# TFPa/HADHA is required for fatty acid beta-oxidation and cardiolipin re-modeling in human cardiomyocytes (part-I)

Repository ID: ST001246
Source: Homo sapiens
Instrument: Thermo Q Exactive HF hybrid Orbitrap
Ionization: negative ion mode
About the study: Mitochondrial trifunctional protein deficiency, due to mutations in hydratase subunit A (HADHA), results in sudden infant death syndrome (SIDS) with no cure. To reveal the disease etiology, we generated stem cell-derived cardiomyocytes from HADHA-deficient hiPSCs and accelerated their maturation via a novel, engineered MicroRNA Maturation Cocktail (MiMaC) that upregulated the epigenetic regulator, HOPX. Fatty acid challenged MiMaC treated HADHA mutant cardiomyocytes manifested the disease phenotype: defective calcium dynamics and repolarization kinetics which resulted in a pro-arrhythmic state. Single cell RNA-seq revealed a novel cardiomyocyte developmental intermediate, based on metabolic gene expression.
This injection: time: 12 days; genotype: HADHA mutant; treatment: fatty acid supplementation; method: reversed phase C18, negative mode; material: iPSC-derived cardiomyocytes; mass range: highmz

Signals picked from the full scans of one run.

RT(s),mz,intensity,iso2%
389,1612.130,3.1e4,-
389,1462.137,2.7e4,-
389,1660.138,2.2e4,-
389,1599.152,6.4e4,-
389,1608.104,3.9e4,47
389,1680.150,2.3e4,-
389,1656.140,2.0e4,-
389,1639.151,1.8e4,-
390,1551.146,1.1e5,-
390,1624.158,8.7e4,53
390,1530.132,7.0e4,-
390,1632.129,5.8e4,-
390,1564.180,3.2e4,57
390,1684.147,3.1e4,53
390,1692.144,2.7e4,49
390,1525.131,2.5e4,-
390,1556.246,1.3e5,-
390,1574.152,8.4e4,-
390,1598.155,8.1e4,-
390,1556.142,5.9e4,-
390,1502.150,5.6e4,-
390,1698.164,4.7e4,76
390,1622.199,3.7e4,-
390,1586.144,3.6e4,83
390,1642.188,3.0e4,52
390,1674.121,3.0e4,91
390,1679.145,2.1e4,-
390,1638.143,2.5e4,-
390,1621.194,7.6e4,-
390,1768.315,4.1e4,-
390,1773.263,2.2e4,83
391,1623.239,7.8e4,-
391,1667.225,4.2e4,101
391,1700.275,4.1e4,-
391,1323.851,4.0e4,-
391,1695.246,3.4e4,28
391,1559.261,2.3e4,-
391,1673.255,1.8e4,99
391,1631.249,2.7e4,-
391,1759.252,2.5e4,70
392,1677.249,7.6e4,63
392,1364.145,7.1e4,37
392,1632.263,6.5e4,-
392,1606.267,5.9e4,62
392,1440.177,5.4e4,52
392,1598.259,5.0e4,-
392,1559.223,4.6e4,-
392,1531.234,4.1e4,48
392,1372.149,4.0e4,63
392,1324.855,3.6e4,19
392,1362.148,3.5e4,-
392,1375.094,3.3e4,-
392,1490.191,3.2e4,-
392,1580.259,3.1e4,-
392,1296.120,3.1e4,38
392,1530.230,3.0e4,78
392,1295.901,2.9e4,46
392,1653.239,2.8e4,66
392,1447.135,2.8e4,-
392,1699.267,2.7e4,-
392,1410.993,2.7e4,-
392,1321.931,2.4e4,-
392,1649.247,2.3e4,-
392,1383.872,2.3e4,-
392,1718.279,2.2e4,28
392,1563.225,2.2e4,-
392,1702.283,2.0e4,43
392,1579.249,1.9e4,-
392,1609.514,1.8e4,-
392,1293.120,1.8e4,-
393,1517.241,8.9e4,43
393,1443.120,8.0e4,65
393,1843.421,5.0e4,59
393,1729.396,4.5e4,-
393,1582.263,4.3e4,-
393,1834.359,4.0e4,74
393,1565.234,3.8e4,-
393,1601.218,3.7e4,-
393,1679.860,3.6e4,-
393,1489.185,3.5e4,-
393,1600.267,3.5e4,-
393,1355.877,3.5e4,-
393,1361.146,3.3e4,-
393,1409.989,2.6e4,-
393,1564.227,2.2e4,-
393,1460.216,2.1e4,59
393,1320.931,2.1e4,-
393,1782.342,2.1e4,-
393,1377.099,2.0e4,-
393,1848.373,2.0e4,-
393,1390.159,2.0e4,87
393,1655.365,2.0e4,-
393,1560.218,1.9e4,80
393,1466.192,1.9e4,68
393,1749.348,1.8e4,-
393,1322.134,1.8e4,-
393,1709.354,2.1e4,-
393,1677.863,9.2e4,-
393,1539.262,7.8e4,-
393,1570.264,5.6e4,-
393,1670.856,3.8e4,-
393,1613.786,3.2e4,-
393,1842.357,2.6e4,-
393,1699.377,2.4e4,-
393,1720.362,2.1e4,-
393,1810.404,1.9e4,-
393,1674.355,1.4e5,-
393,1755.358,8.6e4,-
393,1738.341,8.3e4,-
393,1515.222,6.3e4,-
393,1728.374,5.4e4,-
393,1684.872,5.1e4,73
393,1554.278,3.6e4,-
393,1674.844,3.3e4,-
393,1829.340,3.0e4,-
393,1989.637,2.3e4,-
393,1698.352,2.2e4,-
393,1612.785,2.0e4,-
393,1640.314,2.0e4,-
393,1720.857,1.8e4,-
393,1638.796,1.8e4,-
394,1667.348,2.7e4,-
394,1677.363,4.2e4,-
394,1553.275,3.9e4,-
394,1660.839,3.2e4,-
394,1641.324,1.9e4,-
394,1664.856,4.6e4,-
394,1706.854,2.2e4,-
394,1655.857,1.8e4,-
395,1664.329,8.3e4,-
395,1624.349,5.6e4,38
395,1516.223,5.4e4,-
395,1673.850,4.6e4,-
395,1712.331,4.3e4,-
395,1401.110,3.4e4,-
395,1602.221,3.3e4,-
395,1708.357,3.2e4,-
395,1828.338,2.7e4,-
395,1680.355,2.1e4,-
395,1989.138,2.1e4,-
395,1639.804,2.0e4,-
395,1711.351,1.9e4,-
395,1711.856,1.8e4,-
395,1685.640,1.8e4,-
395,1408.567,1.8e4,-
395,1719.366,1.8e4,-
395,1675.350,4.6e4,-
395,1657.854,2.4e4,-
395,1661.831,2.4e4,-
395,1687.858,2.1e4,38
395,1643.273,2.0e4,-
395,1571.266,1.9e4,-
395,1555.285,2.1e4,-
395,1642.341,1.9e4,-
395,1647.346,1.1e5,-
395,1713.333,4.4e4,91
395,1693.340,2.3e4,-
395,1333.149,1.8e4,58
395,1737.352,1.8e4,-
395,1707.357,4.1e4,-
395,1820.341,2.8e4,85
395,1659.846,1.9e4,-
395,1527.259,1.9e4,-
396,1726.342,1.4e5,63
396,1740.353,1.3e5,70
396,1689.352,1.2e5,-
396,1632.341,1.1e5,107
396,1619.330,6.9e4,-
396,1770.350,5.9e4,35
396,1595.280,3.2e4,-
396,1808.345,2.8e4,-
396,1598.338,2.2e4,40
396,1702.359,2.1e4,-
396,1648.320,6.5e4,-
396,1756.344,4.2e4,-
396,1513.250,2.8e4,-
396,1681.348,2.0e4,-
396,1747.309,1.9e4,-
396,1758.319,1.9e4,-
396,1786.341,1.8e4,86
396,1710.363,1.7e4,-
396,1794.329,1.8e4,-
396,1594.272,6.2e4,-
396,1729.317,4.3e4,64
396,1716.322,3.7e4,86
396,1757.346,2.6e4,-
396,1810.335,1.8e4,-
397,1665.301,3.5e4,-
397,1746.315,3.4e4,-
397,1691.313,3.1e4,-
397,1700.338,3.0e4,78
397,1650.259,2.9e4,-
397,1683.325,2.6e4,-
397,1582.307,2.3e4,-
397,1824.337,2.1e4,-
397,1621.305,2.1e4,-
397,1608.296,2.0e4,-
397,1748.310,1.9e4,-
397,1623.226,1.9e4,-
397,1711.375,1.8e4,-
397,1652.234,2.7e4,-
397,1626.219,2.1e4,70
397,1692.300,1.8e4,-
398,1570.218,2.3e4,53
400,1596.236,1.8e4,54
405,1569.165,2.0e4,-
406,1568.161,1.9e4,-
407,1576.166,8.5e4,-
407,1587.279,7.3e4,42
407,1578.172,4.5e4,-
407,1654.231,3.0e4,40
407,1427.130,2.3e4,-
407,1546.184,2.1e4,-
408,1554.185,1.3e5,49
408,1577.170,8.6e4,-
408,1613.298,5.2e4,49
408,1364.887,3.3e4,-
408,1612.295,2.4e4,-
408,1572.192,2.4e4,64
408,1670.148,2.3e4,-
408,1660.153,2.0e4,94
408,1594.168,1.8e4,-
408,1594.275,1.2e5,-
408,1603.183,8.1e4,-
408,1683.390,7.5e4,66
408,1677.286,6.2e4,52
408,1664.261,4.0e4,-
408,1669.372,2.7e4,-
408,1652.258,2.4e4,-
408,1666.158,2.4e4,81
408,1740.253,2.4e4,-
408,1642.123,2.2e4,-
408,1695.267,1.9e4,-
408,1733.231,1.8e4,-
408,1759.276,1.7e4,37
409,1602.180,8.2e4,-
409,1648.243,7.6e4,-
409,1650.237,6.7e4,-
409,1569.270,5.6e4,53
409,1363.884,4.4e4,-
409,1754.274,4.2e4,-
409,1690.280,3.3e4,-
409,1756.278,2.7e4,67
409,1741.252,2.6e4,-
409,1644.133,2.3e4,-
409,1599.208,2.3e4,-
409,1730.242,1.9e4,-
409,1658.368,1.9e4,-
409,1686.374,1.9e4,-
409,1558.258,1.8e4,-
409,1604.185,5.0e4,-
409,1691.286,3.5e4,-
410,1616.284,9.1e4,-
410,1649.239,7.6e4,-
410,1374.166,6.9e4,49
410,1654.337,5.1e4,102
410,1676.258,4.9e4,-
410,1755.276,4.2e4,-
410,1622.203,2.7e4,62
410,1556.242,2.6e4,-
410,1400.181,2.3e4,44
410,1732.239,2.0e4,-
410,1701.352,2.0e4,29
410,1630.205,1.9e4,-
410,1588.191,4.8e4,-
410,1651.241,4.7e4,-
410,1647.266,4.5e4,-
410,1658.250,4.0e4,-
410,1630.318,2.7e4,-
410,1669.145,2.3e4,-
410,1605.189,2.2e4,-
410,1610.183,2.0e4,55
410,1598.196,1.9e4,-
410,1694.261,2.1e4,-
410,1606.215,1.9e4,-
410,1383.874,1.3e5,38
410,1400.874,5.0e4,-
410,1646.261,4.5e4,-
410,1594.327,4.5e4,-
410,1633.279,3.5e4,-
410,1628.309,3.2e4,-
410,1479.892,2.9e4,-
410,1421.881,2.5e4,-
410,1377.850,2.3e4,-
410,1341.881,2.1e4,-
410,1451.863,2.1e4,-
411,1632.271,2.8e4,-
411,1375.848,9.1e4,-
411,1340.878,6.8e4,-
411,1419.873,6.1e4,-
411,1465.879,5.6e4,40
411,1405.857,3.9e4,-
411,1635.295,2.1e4,-
411,1455.853,2.1e4,-
411,1359.850,1.9e4,-
411,1395.828,1.9e4,-
411,1456.856,2.0e4,55
422,1276.817,2.0e4,-
423,1237.283,3.6e4,-
423,1247.312,3.0e4,-
423,1239.282,6.0e4,65
423,1264.302,5.1e4,-
433,1714.420,4.9e4,62
433,1700.401,3.0e4,69
434,1623.318,2.6e4,-
434,1628.381,2.5e4,-
434,1756.390,1.4e5,68
434,1664.358,1.3e5,-
434,1770.409,9.0e4,86
434,1597.301,5.8e4,60
434,1693.384,5.7e4,-
434,1748.361,4.9e4,-
434,1838.397,4.5e4,-
434,1742.374,4.3e4,-
434,1717.388,4.0e4,67
434,1840.397,3.7e4,42
434,1824.374,3.1e4,-
434,1668.365,3.0e4,-
434,1543.293,2.9e4,53
434,1826.389,2.5e4,-
434,1856.384,2.2e4,69
434,1831.350,2.1e4,89
434,1703.380,1.9e4,52
434,1604.244,1.8e4,19
434,1711.390,3.6e4,72
434,1825.379,3.5e4,-
434,1793.399,2.0e4,-
435,1665.362,1.3e5,54
435,1692.383,1.2e5,-
435,1743.381,5.4e4,-
435,1839.399,5.1e4,-
435,1749.348,5.1e4,54
435,1746.366,4.7e4,-
435,1710.390,3.6e4,-
435,1714.400,2.5e4,-
435,1855.388,2.3e4,-
435,1697.371,1.8e4,-
435,1732.324,1.8e4,-
435,1630.385,1.8e4,-
447,1474.258,2.4e4,54
448,1448.242,3.8e4,50
448,1354.259,6.9e4,51
448,1296.244,6.3e4,-
448,1340.242,2.8e4,44
448,1458.311,2.9e4,-
448,1297.248,2.0e4,-
449,1294.238,1.4e5,-
449,1459.313,2.7e4,-
449,1622.375,2.6e4,67
449,1268.222,3.3e4,47
449,1304.199,4.4e4,-
449,1322.331,4.3e4,-
449,1307.202,2.1e4,18
450,1323.330,4.8e4,50
450,1321.330,3.4e4,-
450,1306.202,3.1e4,-
450,1311.302,2.2e4,-
451,1338.321,3.5e4,-
456,1367.906,2.3e4,-
457,1368.909,1.8e4,-
465,1394.924,3.1e4,-
467,1393.918,3.6e4,-
473,1343.906,2.3e4,-
475,1413.342,6.3e4,82
475,1387.321,5.8e4,70
475,1412.341,4.5e4,-
475,1385.321,3.4e4,-
478,1442.922,3.6e4,-
479,1392.906,5.0e4,-
479,1441.917,4.0e4,-
479,1420.938,1.1e5,-
479,1391.903,6.1e4,-
480,1518.954,1.9e4,-
480,1468.937,1.3e5,-
481,1526.898,2.0e4,-
481,1525.893,2.0e4,-
482,1440.901,2.1e4,-
482,1475.877,5.0e4,67
482,1499.915,4.2e4,-
482,1399.948,3.9e4,-
482,1439.897,2.4e4,-
483,1480.905,1.9e4,-
483,1581.931,2.5e4,-
484,1519.964,1.0e5,-
484,1522.982,2.6e4,-
484,1517.949,2.3e4,-
484,1661.932,1.7e4,-
484,1481.913,1.7e4,-
484,1562.949,2.9e4,-
484,1520.970,9.7e4,-
484,1634.912,3.0e4,96
484,1605.867,2.4e4,-
484,1663.916,1.8e4,-
485,1483.922,2.2e4,-
485,1551.906,1.1e5,-
485,1578.931,9.4e4,-
485,1577.950,7.0e4,-
485,1601.922,6.4e4,-
485,1515.931,5.1e4,-
485,1657.954,4.1e4,-
